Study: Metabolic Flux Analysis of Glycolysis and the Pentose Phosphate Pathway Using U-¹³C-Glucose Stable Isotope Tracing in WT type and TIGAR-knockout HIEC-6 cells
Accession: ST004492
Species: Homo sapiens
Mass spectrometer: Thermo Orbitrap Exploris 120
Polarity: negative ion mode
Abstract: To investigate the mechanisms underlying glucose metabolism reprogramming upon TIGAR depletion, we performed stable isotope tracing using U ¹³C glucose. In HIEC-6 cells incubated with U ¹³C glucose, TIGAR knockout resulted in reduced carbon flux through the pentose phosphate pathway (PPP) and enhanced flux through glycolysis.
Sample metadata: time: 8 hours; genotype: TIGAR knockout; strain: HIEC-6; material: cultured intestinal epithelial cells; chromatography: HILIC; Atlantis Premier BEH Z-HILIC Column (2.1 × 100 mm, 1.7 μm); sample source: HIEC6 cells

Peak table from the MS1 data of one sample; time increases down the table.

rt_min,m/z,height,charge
6.27,280.4504,6.4e5,-
6.27,426.8536,2.4e5,-
6.27,432.8683,2.0e5,-
6.27,274.8722,1.3e6,-
6.27,527.9704,9.4e5,-
6.27,194.9008,4.6e5,-
6.27,622.9270,4.0e5,-
6.27,625.9341,2.2e5,-
6.27,427.0764,1.9e5,-
6.27,549.9398,1.8e5,-
6.28,609.9608,3.0e5,1
6.28,263.9764,2.3e5,-
6.28,376.0228,3.0e5,-
6.28,275.8722,2.5e5,-
6.28,297.8203,2.3e5,-
6.29,158.9391,1.2e6,-
6.30,229.0466,8.5e5,1
6.30,437.9916,4.4e5,1
6.30,338.0664,1.4e6,1
6.30,346.9823,6.3e5,-
6.30,481.9978,4.6e5,-
6.30,247.0572,4.3e5,-
6.30,583.8902,2.0e5,-
6.31,584.8879,4.8e5,-
6.31,481.0004,4.3e5,-
6.31,482.9953,2.2e5,-
6.31,314.7846,2.1e5,-
6.31,589.9046,1.8e5,-
6.31,682.8652,2.0e5,-
6.32,158.9391,1.1e6,-
6.32,192.9114,1.0e6,-
6.32,176.8952,7.4e5,-
6.32,386.0333,2.1e5,-
6.33,134.0473,1.2e6,-
6.33,316.7790,1.2e6,-
6.33,317.7792,5.2e5,-
6.34,136.8917,1.7e6,-
6.34,78.9590,1.0e6,-
6.35,135.8948,6.1e5,-
6.35,292.8367,5.9e5,1
